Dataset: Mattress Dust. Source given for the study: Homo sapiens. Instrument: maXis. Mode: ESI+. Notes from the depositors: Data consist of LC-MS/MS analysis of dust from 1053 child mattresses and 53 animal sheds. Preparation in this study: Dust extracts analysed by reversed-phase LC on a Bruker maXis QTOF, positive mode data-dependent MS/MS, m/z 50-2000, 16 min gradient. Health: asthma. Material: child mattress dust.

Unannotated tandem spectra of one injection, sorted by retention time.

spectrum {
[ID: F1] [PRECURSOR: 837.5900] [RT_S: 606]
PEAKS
837.591 | 100
834.639 | 2
}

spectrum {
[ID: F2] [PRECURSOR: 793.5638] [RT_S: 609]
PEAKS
793.564 | 100
133.087 | 1
}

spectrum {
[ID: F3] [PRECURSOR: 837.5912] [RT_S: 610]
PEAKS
837.589 | 100
}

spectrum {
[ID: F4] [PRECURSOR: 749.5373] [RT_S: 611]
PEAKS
749.537 | 100
749.410 | 2
}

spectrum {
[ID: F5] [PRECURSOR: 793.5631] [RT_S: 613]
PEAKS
793.563 | 100
791.523 | 4
}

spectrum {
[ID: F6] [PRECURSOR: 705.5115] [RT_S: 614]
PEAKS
705.511 | 100
184.073 | 1
}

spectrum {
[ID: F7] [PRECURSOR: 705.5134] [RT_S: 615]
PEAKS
705.513 | 100
703.519 | 1
703.471 | 1
184.074 | 1
}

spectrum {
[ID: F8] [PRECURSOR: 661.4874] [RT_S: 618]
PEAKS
661.487 | 100
661.412 | 1
}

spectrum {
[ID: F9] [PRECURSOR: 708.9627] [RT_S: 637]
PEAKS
708.961 | 100
421.232 | 6
309.280 | 6
177.109 | 6
133.088 | 5
}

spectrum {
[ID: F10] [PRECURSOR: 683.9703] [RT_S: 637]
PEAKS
680.440 | 73
419.222 | 38
325.283 | 36
311.292 | 46
283.262 | 43
188.102 | 49
177.111 | 88
166.089 | 78
144.078 | 54
133.084 | 100
}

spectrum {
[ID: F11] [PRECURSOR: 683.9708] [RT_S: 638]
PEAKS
681.439 | 82
680.438 | 63
421.237 | 49
377.218 | 54
333.186 | 38
311.295 | 29
265.165 | 26
177.113 | 79
166.091 | 44
144.076 | 58
133.085 | 100
}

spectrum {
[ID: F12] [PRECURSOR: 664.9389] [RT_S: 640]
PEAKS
664.938 | 100
661.481 | 3
613.338 | 3
221.137 | 5
188.103 | 3
177.111 | 4
144.078 | 6
133.086 | 8
}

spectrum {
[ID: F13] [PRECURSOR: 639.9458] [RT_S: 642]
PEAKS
569.313 | 26
421.244 | 25
377.214 | 37
333.185 | 36
311.295 | 34
221.139 | 22
188.104 | 57
177.114 | 38
166.088 | 50
144.077 | 73
133.087 | 100
}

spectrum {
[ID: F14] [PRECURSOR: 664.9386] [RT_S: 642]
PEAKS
664.938 | 100
663.435 | 5
144.077 | 9
133.084 | 8
}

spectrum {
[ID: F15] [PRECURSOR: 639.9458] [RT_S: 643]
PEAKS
421.237 | 30
377.217 | 42
333.184 | 29
289.162 | 35
221.137 | 47
188.102 | 53
177.113 | 100
166.089 | 61
161.117 | 39
144.077 | 94
133.085 | 80
102.065 | 35
}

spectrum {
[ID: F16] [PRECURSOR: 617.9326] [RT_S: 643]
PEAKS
615.443 | 100
499.356 | 7
441.353 | 13
421.241 | 16
419.221 | 9
377.211 | 13
331.174 | 8
221.137 | 8
188.105 | 12
177.111 | 26
166.088 | 12
144.076 | 30
133.085 | 27
}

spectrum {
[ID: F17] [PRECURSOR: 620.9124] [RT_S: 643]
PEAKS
620.911 | 100
442.357 | 5
441.356 | 5
289.168 | 4
177.112 | 6
166.090 | 5
144.078 | 8
133.086 | 6
}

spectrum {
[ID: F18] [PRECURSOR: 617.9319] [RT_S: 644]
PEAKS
615.446 | 100
613.336 | 15
441.356 | 45
421.236 | 11
377.217 | 12
221.140 | 11
188.103 | 17
177.112 | 42
166.091 | 21
155.102 | 9
144.077 | 34
133.085 | 49
}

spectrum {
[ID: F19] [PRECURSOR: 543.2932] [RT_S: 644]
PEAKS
543.292 | 100
463.334 | 3
424.345 | 2
423.343 | 4
419.313 | 1
142.939 | 7
}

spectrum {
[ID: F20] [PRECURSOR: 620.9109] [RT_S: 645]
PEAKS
620.910 | 100
569.313 | 4
485.383 | 13
442.359 | 11
441.353 | 29
378.224 | 3
377.222 | 3
166.088 | 6
144.077 | 6
}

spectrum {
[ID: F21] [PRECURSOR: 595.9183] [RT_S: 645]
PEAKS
377.215 | 38
333.188 | 41
188.103 | 48
177.113 | 91
166.089 | 92
144.077 | 85
133.086 | 100
}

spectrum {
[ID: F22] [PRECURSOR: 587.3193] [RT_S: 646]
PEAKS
587.320 | 100
585.433 | 1
543.302 | 1
508.373 | 1
507.363 | 3
468.374 | 2
467.368 | 7
341.260 | 1
195.057 | 1
142.938 | 2
133.088 | 1
}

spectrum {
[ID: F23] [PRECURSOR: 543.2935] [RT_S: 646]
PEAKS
543.292 | 100
463.339 | 4
423.346 | 5
142.940 | 7
133.089 | 2
}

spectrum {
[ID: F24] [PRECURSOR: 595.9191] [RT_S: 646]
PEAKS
377.222 | 62
188.103 | 62
177.113 | 79
166.090 | 80
144.076 | 90
133.086 | 100
}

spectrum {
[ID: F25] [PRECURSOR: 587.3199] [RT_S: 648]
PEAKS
587.320 | 100
585.427 | 3
507.365 | 5
468.376 | 4
467.372 | 6
142.938 | 3
}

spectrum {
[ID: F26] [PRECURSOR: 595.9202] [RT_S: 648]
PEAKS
519.314 | 42
419.220 | 35
377.215 | 44
177.112 | 74
166.087 | 38
144.077 | 100
133.087 | 78
}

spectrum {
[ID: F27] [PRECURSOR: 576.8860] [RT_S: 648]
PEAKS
576.886 | 100
333.194 | 6
177.111 | 7
166.094 | 5
144.076 | 6
133.087 | 8
}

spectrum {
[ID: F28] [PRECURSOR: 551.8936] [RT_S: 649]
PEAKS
525.292 | 23
463.246 | 26
421.238 | 24
419.233 | 29
377.214 | 43
188.103 | 27
177.113 | 40
166.091 | 34
144.077 | 62
133.085 | 100
}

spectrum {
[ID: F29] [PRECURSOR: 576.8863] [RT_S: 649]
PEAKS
576.887 | 100
421.249 | 7
377.213 | 5
188.101 | 7
177.112 | 10
166.091 | 6
144.077 | 10
133.087 | 7
}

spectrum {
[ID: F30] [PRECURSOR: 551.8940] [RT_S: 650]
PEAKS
525.289 | 39
483.360 | 21
481.260 | 26
441.320 | 26
377.212 | 47
333.188 | 57
221.142 | 36
177.113 | 64
166.088 | 37
144.077 | 70
133.085 | 100
102.068 | 27
}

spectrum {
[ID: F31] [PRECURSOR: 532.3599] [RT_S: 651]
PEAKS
532.357 | 100
530.406 | 6
529.412 | 12
177.115 | 5
144.074 | 4
133.085 | 11
}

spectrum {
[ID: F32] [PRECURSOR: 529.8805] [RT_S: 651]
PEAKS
527.390 | 49
525.289 | 49
377.212 | 45
333.191 | 47
221.136 | 35
188.106 | 41
177.113 | 66
166.090 | 31
144.076 | 99
133.087 | 100
}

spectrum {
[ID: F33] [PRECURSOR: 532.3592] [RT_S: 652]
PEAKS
532.358 | 100
530.407 | 3
526.286 | 2
525.286 | 2
377.210 | 2
333.192 | 2
188.104 | 3
177.112 | 4
166.088 | 3
144.076 | 4
133.087 | 8
}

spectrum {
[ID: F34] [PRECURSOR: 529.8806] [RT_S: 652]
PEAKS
527.391 | 42
525.283 | 54
481.258 | 28
421.241 | 36
378.219 | 21
377.218 | 44
333.188 | 47
289.154 | 19
221.137 | 34
188.103 | 34
177.111 | 55
166.091 | 41
144.078 | 52
133.087 | 100
117.089 | 21
}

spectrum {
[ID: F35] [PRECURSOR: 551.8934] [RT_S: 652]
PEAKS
377.212 | 32
211.101 | 34
177.111 | 64
144.079 | 100
133.088 | 44
}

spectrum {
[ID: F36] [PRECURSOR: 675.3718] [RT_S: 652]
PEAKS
675.370 | 100
555.420 | 4
}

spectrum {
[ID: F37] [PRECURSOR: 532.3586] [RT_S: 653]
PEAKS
532.358 | 100
530.407 | 5
529.402 | 3
525.284 | 7
443.291 | 4
377.214 | 4
333.189 | 5
177.113 | 8
166.094 | 6
144.078 | 4
133.087 | 4
}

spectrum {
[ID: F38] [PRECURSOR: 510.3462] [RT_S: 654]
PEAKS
510.346 | 100
481.261 | 5
377.210 | 5
221.139 | 4
177.112 | 11
166.089 | 8
144.075 | 12
133.087 | 6
}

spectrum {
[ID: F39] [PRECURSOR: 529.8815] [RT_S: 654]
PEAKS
527.397 | 26
525.290 | 57
481.250 | 29
419.231 | 31
377.215 | 28
341.312 | 36
333.184 | 45
227.128 | 55
221.146 | 37
188.104 | 28
177.113 | 83
166.093 | 45
133.086 | 100
125.094 | 31
}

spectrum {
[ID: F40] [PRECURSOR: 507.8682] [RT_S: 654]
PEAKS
481.262 | 39
377.211 | 61
333.189 | 24
177.115 | 58
166.090 | 43
144.076 | 94
133.085 | 100
}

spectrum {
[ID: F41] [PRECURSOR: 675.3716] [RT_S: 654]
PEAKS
675.372 | 100
673.484 | 4
555.425 | 6
}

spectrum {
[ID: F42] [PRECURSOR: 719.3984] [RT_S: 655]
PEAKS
719.398 | 100
599.446 | 3
}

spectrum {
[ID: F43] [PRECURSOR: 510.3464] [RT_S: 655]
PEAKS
510.346 | 100
481.262 | 4
421.242 | 5
377.214 | 6
375.202 | 4
333.188 | 7
177.114 | 6
144.080 | 9
133.086 | 10
}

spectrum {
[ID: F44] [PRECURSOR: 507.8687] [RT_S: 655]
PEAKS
481.262 | 65
377.217 | 44
333.191 | 41
177.112 | 94
144.079 | 79
133.087 | 100
}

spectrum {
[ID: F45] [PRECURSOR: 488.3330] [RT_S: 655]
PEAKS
488.332 | 100
481.260 | 8
133.083 | 11
}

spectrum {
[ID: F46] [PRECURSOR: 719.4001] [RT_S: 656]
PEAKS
719.398 | 100
599.455 | 4
}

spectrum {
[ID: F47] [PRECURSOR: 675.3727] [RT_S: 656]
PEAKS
675.372 | 100
555.420 | 7
}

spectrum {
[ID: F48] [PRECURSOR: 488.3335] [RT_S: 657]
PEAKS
488.333 | 100
481.270 | 8
437.234 | 7
166.091 | 7
133.086 | 9
}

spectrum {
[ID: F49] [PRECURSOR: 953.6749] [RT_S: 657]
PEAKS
953.675 | 100
133.084 | 2
}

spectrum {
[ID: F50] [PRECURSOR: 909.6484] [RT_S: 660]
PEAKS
909.647 | 100
}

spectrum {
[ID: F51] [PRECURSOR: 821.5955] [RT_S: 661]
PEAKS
821.596 | 100
819.579 | 1
}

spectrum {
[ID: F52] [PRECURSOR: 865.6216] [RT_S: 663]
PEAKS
865.622 | 100
177.108 | 3
}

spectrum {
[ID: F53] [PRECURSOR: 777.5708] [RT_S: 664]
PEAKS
777.570 | 100
184.074 | 1
177.111 | 1
}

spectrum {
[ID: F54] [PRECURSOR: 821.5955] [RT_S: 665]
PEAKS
821.595 | 100
819.576 | 1
}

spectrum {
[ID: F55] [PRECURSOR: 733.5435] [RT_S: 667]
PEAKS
733.542 | 100
731.525 | 1
184.077 | 1
}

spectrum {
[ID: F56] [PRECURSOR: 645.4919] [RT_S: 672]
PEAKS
645.491 | 100
643.482 | 1
}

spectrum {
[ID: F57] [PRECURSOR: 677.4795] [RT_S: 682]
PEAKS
489.352 | 100
421.233 | 79
}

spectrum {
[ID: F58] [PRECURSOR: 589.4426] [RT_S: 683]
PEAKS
589.584 | 8
589.444 | 100
588.577 | 6
}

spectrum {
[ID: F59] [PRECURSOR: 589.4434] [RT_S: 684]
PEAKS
589.443 | 100
421.228 | 5
307.313 | 4
}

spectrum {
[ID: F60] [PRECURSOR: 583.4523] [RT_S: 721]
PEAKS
583.453 | 100
582.901 | 6
582.407 | 5
}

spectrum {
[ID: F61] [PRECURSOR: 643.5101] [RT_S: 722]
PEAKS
643.510 | 100
641.585 | 7
641.489 | 10
640.583 | 4
284.272 | 3
283.265 | 20
}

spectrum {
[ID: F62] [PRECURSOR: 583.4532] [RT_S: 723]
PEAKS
583.452 | 100
582.401 | 5
}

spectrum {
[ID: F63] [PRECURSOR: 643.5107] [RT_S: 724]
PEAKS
643.510 | 100
641.586 | 2
641.495 | 13
640.592 | 3
285.272 | 2
284.264 | 7
283.263 | 14
255.233 | 2
}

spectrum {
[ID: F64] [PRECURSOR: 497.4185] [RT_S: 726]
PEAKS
497.418 | 100
495.569 | 27
494.566 | 20
}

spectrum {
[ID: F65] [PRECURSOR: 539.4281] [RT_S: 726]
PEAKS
539.428 | 100
538.586 | 5
}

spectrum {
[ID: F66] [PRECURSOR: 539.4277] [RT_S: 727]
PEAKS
539.428 | 100
538.877 | 4
538.372 | 4
}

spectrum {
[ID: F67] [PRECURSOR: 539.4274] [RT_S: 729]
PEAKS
539.429 | 100
538.603 | 5
538.380 | 4
}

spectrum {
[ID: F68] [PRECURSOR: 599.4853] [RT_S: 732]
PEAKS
599.486 | 100
597.471 | 14
}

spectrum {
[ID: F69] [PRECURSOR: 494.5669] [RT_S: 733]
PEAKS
494.566 | 100
270.316 | 8
}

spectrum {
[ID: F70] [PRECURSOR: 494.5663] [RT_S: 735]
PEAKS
494.565 | 100
270.315 | 5
}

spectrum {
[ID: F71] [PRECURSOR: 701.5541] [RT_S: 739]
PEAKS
701.554 | 100
699.536 | 11
}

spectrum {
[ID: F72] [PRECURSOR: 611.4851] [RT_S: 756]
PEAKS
611.483 | 100
284.276 | 4
283.263 | 13
}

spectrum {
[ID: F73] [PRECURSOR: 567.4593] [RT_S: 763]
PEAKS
567.458 | 100
566.406 | 3
}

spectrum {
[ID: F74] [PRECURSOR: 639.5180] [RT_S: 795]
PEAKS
639.517 | 100
311.288 | 5
284.271 | 5
}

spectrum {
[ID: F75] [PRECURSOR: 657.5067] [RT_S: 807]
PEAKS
657.507 | 100
654.544 | 5
}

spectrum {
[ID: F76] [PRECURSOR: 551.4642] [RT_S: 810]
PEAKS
551.464 | 100
551.398 | 4
550.631 | 4
}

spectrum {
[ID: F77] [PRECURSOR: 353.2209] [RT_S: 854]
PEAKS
296.292 | 7
271.164 | 5
231.145 | 19
230.140 | 100
190.124 | 5
189.113 | 7
149.091 | 8
148.088 | 44
125.096 | 7
124.088 | 15
}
